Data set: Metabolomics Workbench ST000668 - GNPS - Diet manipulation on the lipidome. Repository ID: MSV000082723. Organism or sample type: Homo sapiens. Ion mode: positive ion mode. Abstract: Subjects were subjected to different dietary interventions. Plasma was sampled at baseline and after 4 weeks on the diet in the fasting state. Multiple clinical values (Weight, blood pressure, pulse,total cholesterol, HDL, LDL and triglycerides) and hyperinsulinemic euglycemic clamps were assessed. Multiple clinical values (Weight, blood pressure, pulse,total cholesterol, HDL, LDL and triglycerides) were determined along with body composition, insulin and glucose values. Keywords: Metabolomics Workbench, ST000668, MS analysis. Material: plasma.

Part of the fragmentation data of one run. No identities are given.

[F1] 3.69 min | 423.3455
(423.3424,100)
(365.3228,5)
(279.1525,4)
(279.0923,52)
(277.0910,3)
(260.0767,2)
(237.0998,6)
(237.0637,15)
(237.0246,2)
(220.0872,3)
(219.1058,3)
(219.0891,8)
(219.0550,33)
(218.0307,2)
(217.0686,4)
(209.0818,3)
(205.0920,4)
(200.0593,3)
(195.0542,10)
(195.0179,22)
(177.0418,14)
(177.0059,4)
(173.0499,4)
(171.0341,2)
(159.0284,3)
(154.0836,2)
(149.0232,19)

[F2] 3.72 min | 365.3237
(365.3217,20)
(341.3037,13)
(298.3106,100)

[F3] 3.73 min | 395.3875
(381.2962,100)
(376.3481,4)
(365.3243,9)
(359.3140,23)
(341.3051,46)
(298.3109,20)
(267.2677,7)

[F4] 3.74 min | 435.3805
(381.2982,100)
(376.3410,3)
(365.3266,14)
(359.3107,25)
(341.3064,39)
(298.3094,21)
(285.2789,5)

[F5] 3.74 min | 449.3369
(449.3351,14)
(436.3846,5)
(436.3421,56)
(435.3791,9)
(391.2822,60)
(381.2961,100)
(376.3369,3)
(365.3250,19)
(359.3121,19)
(341.3047,46)
(298.3066,18)
(279.1598,13)
(267.2655,3)
(209.0775,4)
(167.0350,17)
(149.0229,89)
(59.0630,88)

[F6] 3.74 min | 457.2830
(457.2857,6)
(449.3664,4)
(449.3392,22)
(436.3879,7)
(436.3429,59)
(435.3911,6)
(435.3763,9)
(419.3768,6)
(401.2180,7)
(391.2808,64)
(381.2990,100)
(376.3441,3)
(365.3244,12)
(359.3187,25)
(359.2479,9)
(341.3038,42)
(341.2381,11)
(298.3123,23)
(279.1558,6)
(209.0891,3)
(209.0800,6)
(167.0330,10)
(149.0227,50)

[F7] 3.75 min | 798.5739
(780.5518,40)
(771.5731,9)
(771.4982,3)
(753.5165,7)
(457.2786,9)
(449.3734,3)
(449.3392,10)
(436.3415,22)
(435.3768,4)
(413.2657,74)
(391.2834,100)
(381.2942,55)
(365.3190,7)
(359.3152,8)
(345.3320,6)
(341.3037,20)
(341.2367,4)
(298.3086,13)
(279.1567,10)
(209.0807,3)
(184.0722,13)
(167.0332,10)
(149.0224,38)

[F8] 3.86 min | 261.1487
(218.0655,12)
(218.0342,12)
(196.0575,22)
(196.0180,44)
(195.0542,44)
(195.0140,33)
(178.0476,85)
(177.0415,42)
(177.0274,32)
(176.0186,11)
(159.0203,100)
(158.0132,40)
(134.9969,9)
(116.9806,26)
(98.9717,16)
(59.0619,6)

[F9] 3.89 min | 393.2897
(393.2910,17)
(336.3247,100)
(319.2987,54)
(301.2880,15)
(169.0385,3)
(168.0361,6)
(167.0332,7)
(151.0276,26)
(150.0262,42)
(149.0231,45)

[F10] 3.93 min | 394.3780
(381.3829,14)
(381.2975,100)
(358.3074,50)
(341.0942,4)
(151.0286,7)
(150.0264,4)
(59.0627,19)

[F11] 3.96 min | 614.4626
(614.4604,83)
(597.5012,6)
(415.2383,4)
(279.2307,9)
(279.1524,6)
(279.0928,100)
(277.1195,3)
(237.0985,6)
(237.0629,21)
(237.0279,3)
(219.0880,10)
(219.0558,51)
(209.0815,6)
(195.0521,13)
(195.0169,28)
(191.0704,4)
(177.0895,74)
(177.0427,13)
(177.0045,7)
(149.0222,21)
(133.0647,11)

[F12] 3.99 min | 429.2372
(429.2380,100)
(412.3950,3)
(404.3394,4)
(384.3523,4)
(383.3331,4)
(343.0414,3)
(317.0875,1)
(184.0731,8)
(118.1291,2)
(59.0634,2)

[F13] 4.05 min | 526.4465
(526.4410,12)
(456.3668,9)
(439.3406,29)
(415.2682,8)
(379.3241,4)
(361.3112,4)
(351.3233,14)
(335.3325,3)
(333.3132,10)
(315.3035,6)
(312.3254,100)
(279.2294,3)
(88.1126,4)

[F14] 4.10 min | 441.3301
(441.3310,13)
(430.3871,100)
(430.2415,8)
(297.2771,19)
(174.1490,7)

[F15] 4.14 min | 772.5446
(772.5438,81)
(754.5330,100)
(184.0725,30)

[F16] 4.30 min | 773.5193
(773.5241,69)
(766.4173,100)
(755.5406,23)
(750.4426,59)
(184.0733,11)

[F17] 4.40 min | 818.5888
(818.5842,100)
(800.5758,16)
(759.4560,11)
(635.4622,9)
(350.3411,12)
(326.3416,12)
(284.2949,1)
(184.0734,17)

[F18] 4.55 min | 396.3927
(360.3238,100)
(338.3412,52)
(321.3154,6)
(303.3069,4)
(59.0631,23)

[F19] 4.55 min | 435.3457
(418.1631,3)
(417.1588,13)
(396.3960,4)
(396.3848,4)
(360.3230,100)
(351.3503,4)
(344.3486,4)
(338.3415,39)
(321.3167,7)
(303.3059,4)

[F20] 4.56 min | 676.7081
(673.5266,22)
(417.1582,4)
(360.3229,3)
(339.3464,100)
(338.3423,97)
(322.3194,8)
(321.3154,8)
(304.3079,4)
(303.3049,4)
(184.0739,11)

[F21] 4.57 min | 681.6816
(681.6809,22)
(676.6753,67)
(673.5242,12)
(621.3062,3)
(344.3502,100)
(339.3454,96)
(338.3417,99)
(322.3181,14)
(321.3146,15)
(304.3076,7)
(303.3036,8)

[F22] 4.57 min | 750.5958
(750.5969,7)
(681.6839,18)
(676.6754,32)
(673.5256,7)
(621.3043,4)
(413.2653,53)
(344.3491,100)
(339.3445,29)
(338.3411,30)
(322.3173,4)
(321.3156,4)

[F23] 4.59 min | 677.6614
(340.3488,55)
(339.3454,100)
(338.3418,52)
(323.3220,5)
(322.3186,10)
(321.3152,5)
(304.3079,5)

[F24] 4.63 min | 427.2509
(427.2563,32)
(383.3933,58)
(383.3304,100)
(338.3413,10)
(171.1179,4)
(145.0997,14)
(135.1178,7)

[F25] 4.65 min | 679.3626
(679.3622,100)
(638.3363,1)
(621.3086,32)
(565.2457,10)
(509.1852,25)
(453.1220,9)
(433.1546,1)
(397.0583,2)
(335.1768,3)
(279.1134,4)
(271.2060,2)
(223.0521,4)
(59.0632,11)

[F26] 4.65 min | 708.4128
(708.4140,100)
(679.3627,50)
(621.3092,4)
(509.1836,2)
(88.1140,17)

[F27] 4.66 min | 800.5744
(800.5789,54)
(782.5684,100)
(708.4146,51)
(679.3615,8)
(184.0739,24)

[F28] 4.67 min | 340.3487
(340.3523,12)
(338.3408,100)
(321.3157,15)
(303.3054,9)

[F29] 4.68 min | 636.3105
(473.3173,17)
(417.2545,7)
(361.1908,12)
(340.3546,18)
(338.3406,100)
(321.3141,12)
(305.1238,3)
(303.3036,8)

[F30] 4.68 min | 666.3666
(666.3665,100)
(643.2909,62)
(621.3096,85)
(565.2468,5)
(509.1843,7)
